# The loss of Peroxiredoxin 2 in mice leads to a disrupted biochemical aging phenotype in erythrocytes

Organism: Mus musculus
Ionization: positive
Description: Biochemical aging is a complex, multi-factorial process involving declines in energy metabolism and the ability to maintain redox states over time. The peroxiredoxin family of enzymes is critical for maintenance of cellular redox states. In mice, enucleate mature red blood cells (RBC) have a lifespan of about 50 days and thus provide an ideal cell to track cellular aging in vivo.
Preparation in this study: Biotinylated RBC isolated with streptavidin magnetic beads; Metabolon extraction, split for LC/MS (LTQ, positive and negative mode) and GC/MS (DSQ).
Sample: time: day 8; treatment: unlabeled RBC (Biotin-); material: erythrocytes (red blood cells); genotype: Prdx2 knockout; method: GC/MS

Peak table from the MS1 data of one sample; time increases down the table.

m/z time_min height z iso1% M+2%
173.3 5.82 8.3e4 - - -
327.3 5.82 6.7e4 1 35 -
145.3 5.82 8.1e4 - - -
78.1 5.82 7.9e4 - - -
206.0 5.82 7.4e4 - - -
117.1 5.82 6.9e4 - - -
120.0 5.83 8.0e4 - - -
191.2 5.84 1.5e5 - - -
193.2 5.85 9.6e4 - - -
117.1 5.85 6.5e4 - - -
77.9 5.85 6.7e4 - - -
149.2 5.86 7.8e4 - - -
133.3 5.88 6.6e4 - - -
96.2 5.89 8.1e4 - - -
95.8 5.91 8.1e4 - - -
72.2 5.91 1.6e5 - - -
146.3 5.92 9.4e4 - - -
71.9 5.94 8.6e4 - - -
282.2 5.94 7.6e4 - - -
204.7 5.94 7.3e4 - - -
189.2 5.94 6.9e4 - - -
133.1 5.94 7.3e4 - - -
206.2 5.95 8.7e4 - - -
280.9 5.95 8.9e4 - - -
191.1 5.96 9.5e4 - - -
133.2 5.96 1.0e5 - - -
145.8 6.00 1.6e5 - - -
74.1 6.01 2.2e5 - - -
173.2 6.01 1.5e5 1 15 -
188.5 6.01 1.5e5 - - -
99.1 6.01 1.5e5 - - -
59.1 6.01 1.3e5 - - -
133.1 6.01 1.1e5 - - -
66.2 6.01 1.0e5 - - -
78.0 6.01 8.1e4 - - -
52.1 6.01 6.6e4 - - -
72.4 6.01 2.8e5 - - -
130.1 6.01 2.3e5 - - -
65.9 6.01 1.6e5 - - -
209.2 6.01 9.5e4 - - -
172.9 6.01 8.9e4 - - -
172.2 6.01 8.7e4 - - -
100.1 6.01 8.2e4 - - -
145.1 6.01 7.9e4 - - -
116.1 6.01 7.1e4 - - -
131.0 6.01 1.4e5 - - -
188.2 6.01 1.3e5 - - -
58.1 6.01 1.1e5 - - -
170.0 6.01 1.0e5 - - -
132.2 6.01 7.8e4 - - -
57.2 6.02 6.7e4 - - -
71.3 6.02 6.5e4 - - -
123.1 6.03 6.7e4 - - -
192.1 6.04 3.0e5 - - -
191.2 6.04 1.7e5 - - -
163.1 6.04 1.4e5 - - -
96.1 6.04 1.2e5 - - -
179.2 6.04 8.3e4 - - -
206.6 6.05 9.8e4 - - -
281.2 6.06 1.0e5 - - -
205.3 6.08 6.3e4 - - -
206.7 6.09 1.8e5 - - -
120.1 6.09 8.5e4 - - -
193.2 6.09 6.4e4 - - -
119.9 6.11 6.5e4 - - -
66.0 6.13 6.6e4 - - -
69.8 6.13 6.4e4 - - -
115.0 6.14 1.6e5 - - -
128.2 6.14 1.6e5 - - -
143.1 6.14 8.5e4 - - -
100.2 6.14 1.7e5 - - -
171.2 6.14 1.0e5 - - -
114.1 6.14 1.0e5 - - -
70.2 6.14 9.4e4 - - -
56.0 6.14 7.1e4 - - -
144.0 6.14 6.6e4 - - -
71.2 6.15 8.6e4 - - -
196.4 6.15 7.4e4 - - -
66.0 6.16 6.3e4 - - -
201.2 6.16 1.0e5 - - -
174.2 6.17 8.7e4 - - -
266.0 6.18 9.3e4 - - -
169.4 6.18 7.8e4 - - -
289.0 6.19 1.2e5 - - -
144.0 6.19 1.1e5 - - -
307.2 6.19 1.0e5 - - -
308.1 6.19 1.0e5 - - -
167.9 6.19 9.2e4 - - -
186.0 6.19 7.6e4 - - -
143.2 6.19 2.3e5 - - -
308.7 6.19 2.3e5 - - -
187.6 6.19 2.2e5 - - -
290.3 6.19 2.2e5 - - -
101.1 6.19 2.2e5 - - -
252.0 6.19 2.0e5 - - -
279.7 6.19 2.0e5 - - -
66.0 6.19 2.0e5 - - -
254.0 6.19 2.0e5 - - -
219.2 6.19 1.7e5 - - -
88.1 6.19 1.6e5 - - -
277.9 6.19 1.4e5 - - -
99.3 6.19 1.3e5 - - -
84.1 6.19 1.1e5 - - -
51.1 6.19 1.1e5 - - -
306.8 6.19 1.1e5 - - -
218.1 6.19 9.6e4 - - -
265.3 6.19 8.2e4 - - -
127.1 6.19 7.2e4 - - -
276.7 6.19 6.6e4 - - -
319.1 6.19 6.5e4 - - -
215.2 6.19 6.4e4 - - -
276.1 6.19 6.4e4 - - -
102.2 6.20 3.1e5 - - -
161.2 6.20 3.0e5 - - -
176.1 6.20 2.9e5 - - -
129.1 6.20 2.5e5 - - -
203.1 6.20 2.4e5 - - -
175.1 6.20 2.3e5 - - -
288.4 6.20 2.3e5 - - -
309.2 6.20 2.3e5 - - -
56.1 6.20 2.2e5 - - -
163.9 6.20 1.7e5 - - -
239.3 6.20 1.6e5 1 23 -
112.1 6.20 1.5e5 - - -
220.3 6.20 1.4e5 - - -
202.2 6.20 1.4e5 - - -
86.1 6.20 1.2e5 - - -
159.0 6.20 1.2e5 - - -
80.0 6.20 1.2e5 - - -
187.0 6.20 1.1e5 - - -
95.8 6.20 1.1e5 - - -
174.2 6.20 8.7e4 - - -
126.3 6.20 8.2e4 - - -
142.6 6.20 8.0e4 - - -
96.2 6.20 7.7e4 - - -
52.1 6.20 7.5e4 - - -
66.8 6.20 7.0e4 - - -
219.8 6.20 1.4e5 - - -
96.7 6.20 8.3e4 - - -
94.9 6.20 7.6e4 - - -
153.9 6.20 6.4e4 - - -
159.4 6.21 8.8e4 - - -
157.3 6.21 8.3e4 - - -
50.6 6.21 7.1e4 - - -
144.1 6.22 1.9e5 - - -
69.2 6.23 2.6e5 - - -
98.1 6.23 9.2e4 - - -
100.1 6.23 1.7e5 - - -
127.7 6.23 1.3e5 - - -
127.0 6.23 1.2e5 - - -
68.3 6.23 6.8e4 - - -
159.8 6.23 1.5e5 - - -
114.4 6.24 7.6e4 - - -
281.3 6.25 6.9e4 - - -
298.1 6.25 6.4e4 - - -
281.0 6.28 8.6e4 - - -
206.2 6.28 8.2e4 - - -
96.0 6.31 1.1e5 - - -
145.1 6.31 6.9e4 - - -
120.1 6.31 6.6e4 - - -
145.8 6.32 7.8e4 - - -
221.2 6.32 2.2e5 - - -
189.2 6.32 1.9e5 - - -
206.7 6.32 1.7e5 - - -
188.0 6.32 1.4e5 - - -
263.2 6.32 8.5e4 - - -
191.0 6.33 1.2e5 - - -
133.1 6.33 1.0e5 - - -
149.1 6.33 7.6e4 - - -
188.3 6.33 7.2e4 - - -
222.1 6.33 6.6e4 1 26 -
66.1 6.34 6.8e4 - - -
148.4 6.35 7.2e4 - - -
206.5 6.36 8.0e4 - - -
192.0 6.36 7.6e4 - - -
146.6 6.38 2.6e5 - - -
158.2 6.38 1.9e5 1 19 -
193.0 6.38 9.3e4 - - -
281.2 6.39 1.2e5 - - -
192.2 6.40 1.2e5 - - -
66.1 6.40 7.6e4 - - -
316.1 6.40 1.4e5 - - -
315.1 6.40 6.9e4 - - -
266.1 6.40 6.7e4 - - -
148.9 6.40 6.5e4 - - -
151.1 6.41 1.2e5 1 18 17
120.1 6.42 7.4e4 - - -
190.5 6.42 7.3e4 - - -
96.2 6.42 6.3e4 - - -
141.2 6.43 2.9e5 - - -
206.5 6.43 1.1e5 - - -
115.2 6.43 9.7e4 - - -
131.1 6.43 9.7e4 - - -
216.2 6.43 2.9e5 - - -
72.0 6.43 2.4e5 - - -
140.1 6.43 1.8e5 - - -
148.2 6.43 1.4e5 - - -
70.1 6.43 1.1e5 - - -
215.5 6.43 1.1e5 - - -
217.1 6.43 8.9e4 - - -
114.7 6.43 8.2e4 - - -
149.1 6.43 7.5e4 - - -
71.2 6.43 7.3e4 - - -
139.1 6.43 6.8e4 - - -
100.1 6.43 6.4e4 - - -
66.0 6.43 1.8e5 - - -
59.2 6.43 1.5e5 - - -
96.0 6.45 8.7e4 - - -
191.4 6.45 8.7e4 - - -
84.3 6.45 7.3e4 - - -
192.2 6.45 9.8e4 - - -
98.1 6.45 8.9e4 - - -
58.2 6.45 8.0e4 - - -
112.3 6.46 2.0e5 - - -
56.1 6.46 1.4e5 - - -
57.2 6.46 8.3e4 - - -
325.1 6.46 7.8e4 - - -
224.1 6.46 7.2e4 - - -
313.8 6.47 7.0e4 - - -
341.0 6.47 1.0e5 - - -
71.7 6.47 9.3e4 - - -
66.0 6.48 7.2e4 - - -
146.3 6.49 8.0e4 - - -
100.1 6.49 6.6e4 - - -
174.2 6.50 2.9e5 1 20 -
99.6 6.50 7.4e4 - - -
86.2 6.50 7.0e4 - - -
193.2 6.51 8.8e4 - - -
209.3 6.51 7.4e4 - - -
145.7 6.51 6.3e4 - - -
132.6 6.51 6.3e4 - - -
96.1 6.52 9.5e4 - - -
191.1 6.53 9.5e4 - - -
282.1 6.53 8.3e4 - - -
69.4 6.53 8.0e4 - - -
209.1 6.54 7.9e4 - - -
148.0 6.55 2.0e5 - - -
149.2 6.55 1.0e5 - - -
146.0 6.55 9.1e4 - - -
55.1 6.55 8.7e4 - - -
131.1 6.55 8.0e4 - - -
120.1 6.55 6.5e4 - - -
133.1 6.58 9.5e4 - - -
188.2 6.58 9.2e4 - - -
189.1 6.58 7.9e4 - - -
119.9 6.58 7.8e4 - - -
59.1 6.58 7.3e4 - - -
72.3 6.58 2.0e5 - - -
281.2 6.59 1.2e5 - - -
193.1 6.59 9.4e4 1 12 20
96.1 6.61 9.4e4 - - -
71.3 6.61 6.3e4 - - -
206.7 6.62 1.0e5 - - -
146.3 6.64 1.3e5 - - -
281.1 6.65 1.7e5 1 31 -
466.1 6.65 6.9e4 - - -
188.2 6.67 8.8e4 - - -
120.1 6.70 7.0e4 - - -
282.2 6.75 8.0e4 - - -
149.1 6.75 7.4e4 - - -
410.3 6.75 1.5e5 1 28 -
248.9 6.75 9.2e4 - - -
267.1 6.75 8.7e4 - - -
203.7 6.75 7.5e4 - - -
189.0 6.75 6.5e4 - - -
295.2 6.75 2.9e5 - - -
72.0 6.75 2.7e5 - - -
70.1 6.75 2.5e5 - - -
144.2 6.75 2.0e5 - - -
281.1 6.75 1.8e5 - - -
191.1 6.75 1.5e5 - - -
168.1 6.75 1.2e5 - - -
205.7 6.75 1.1e5 - - -
221.2 6.75 1.1e5 - - -
151.1 6.75 1.0e5 - - -
193.2 6.75 9.5e4 - - -
58.2 6.75 7.3e4 - - -
102.0 6.75 6.9e4 - - -
265.2 6.75 6.5e4 - - -
204.9 6.76 1.0e5 - - -
132.8 6.76 1.0e5 - - -
116.1 6.76 9.3e4 - - -
225.2 6.76 9.1e4 - - -
210.1 6.76 9.0e4 - - -
248.2 6.76 8.7e4 - - -
59.1 6.76 8.1e4 - - -
103.1 6.76 6.4e4 - - -
229.1 6.76 6.3e4 - - -
206.3 6.77 2.4e5 - - -
146.3 6.77 1.1e5 - - -
190.2 6.77 6.5e4 - - -
299.1 6.77 2.0e5 - - -
209.1 6.77 2.0e5 - - -
279.2 6.77 1.7e5 - - -
300.3 6.77 9.5e4 - - -
296.3 6.77 9.5e4 - - -
192.2 6.77 8.9e4 - - -
205.3 6.77 7.8e4 - - -
297.3 6.77 7.2e4 - - -
77.0 6.77 2.7e5 - - -
99.9 6.77 9.1e4 - - -
283.2 6.77 8.4e4 - - -
131.1 6.77 6.9e4 - - -
211.1 6.77 6.4e4 - - -
144.1 6.78 2.8e5 - - -
188.3 6.78 1.2e5 - - -
145.2 6.78 9.9e4 - - -
159.1 6.78 9.1e4 - - -
100.1 6.78 8.3e4 - - -
143.0 6.78 6.4e4 - - -
70.1 6.78 2.6e5 - - -
186.3 6.78 2.2e5 1 21 27
56.1 6.78 1.1e5 - - -
160.2 6.78 9.1e4 1 13 -
116.0 6.78 8.5e4 - - -
71.2 6.78 7.7e4 - - -
117.1 6.78 7.6e4 - - -
69.0 6.79 1.1e5 - - -
148.8 6.79 6.8e4 - - -
86.1 6.82 8.2e4 - - -
96.1 6.82 8.0e4 - - -
133.2 6.83 8.9e4 - - -
245.2 6.84 2.4e5 1 13 -
221.1 6.87 8.9e4 - - -
267.1 6.87 6.8e4 - - -
144.2 6.88 1.2e5 - - -
281.1 6.88 8.8e4 - - -
78.0 6.88 6.6e4 - - -
77.2 6.88 2.0e5 - - -
282.2 6.89 7.5e4 - - -
191.2 6.90 9.3e4 - - -
101.9 6.90 8.1e4 - - -
277.2 6.90 7.9e4 - - -
148.1 6.91 2.8e5 - - -
216.2 6.91 2.5e5 - - -
189.2 6.91 2.0e5 - - -
306.2 6.91 1.8e5 - - -
131.2 6.91 1.8e5 - - -
101.0 6.91 1.7e5 - - -
146.0 6.91 1.6e5 - - -
149.1 6.91 1.5e5 - - -
129.8 6.91 1.3e5 - - -
192.3 6.91 1.2e5 - - -
201.3 6.91 1.2e5 - - -
99.2 6.91 1.1e5 - - -
103.0 6.91 1.1e5 - - -
279.2 6.91 1.0e5 - - -
130.3 6.91 8.8e4 - - -
114.9 6.91 7.5e4 - - -
66.1 6.91 6.7e4 - - -
200.4 6.91 6.3e4 - - -
278.1 6.91 3.1e5 - - -
59.1 6.91 2.6e5 - - -
116.1 6.91 2.6e5 - - -
114.1 6.91 2.1e5 - - -
71.3 6.91 2.1e5 - - -
76.1 6.91 1.5e5 - - -
216.9 6.91 1.5e5 - - -
132.1 6.91 1.1e5 - - -
190.3 6.91 1.1e5 - - -
86.0 6.91 1.0e5 - - -
55.1 6.91 9.7e4 - - -
117.1 6.91 9.2e4 - - -
98.2 6.91 9.0e4 - - -
215.1 6.91 9.0e4 - - -
144.2 6.91 8.9e4 - - -
115.2 6.91 8.8e4 - - -
88.2 6.91 7.3e4 - - -
142.3 6.91 6.5e4 - - -
255.2 6.92 2.5e5 - - -
257.2 6.92 1.9e5 - - -
182.1 6.92 1.6e5 - - -
58.1 6.92 1.2e5 - - -
86.2 6.92 1.0e5 - - -
61.1 6.92 8.6e4 - - -
181.1 6.92 8.3e4 - - -
158.1 6.92 8.0e4 - - -
83.9 6.92 8.0e4 - - -
244.1 6.92 7.5e4 - - -
213.1 6.92 7.4e4 - - -
183.1 6.92 7.0e4 - - -
211.2 6.92 6.9e4 - - -
258.3 6.92 6.8e4 - - -
167.1 6.92 1.4e5 1 20 -
70.1 6.92 1.3e5 - - -
69.0 6.92 1.2e5 - - -
112.4 6.92 1.2e5 - - -
117.0 6.94 1.4e5 - - -
215.1 6.94 1.2e5 - - -
299.1 6.94 6.5e4 - - -
221.1 6.95 1.5e5 - - -
147.9 6.96 6.5e4 - - -
222.3 6.96 6.4e4 - - -
221.3 6.96 1.9e5 - - -
209.1 6.96 9.2e4 - - -
255.3 6.96 6.6e4 - - -
205.8 6.96 6.6e4 - - -
192.1 7.00 8.4e4 - - -
120.1 7.02 7.7e4 - - -
192.3 7.03 7.8e4 - - -
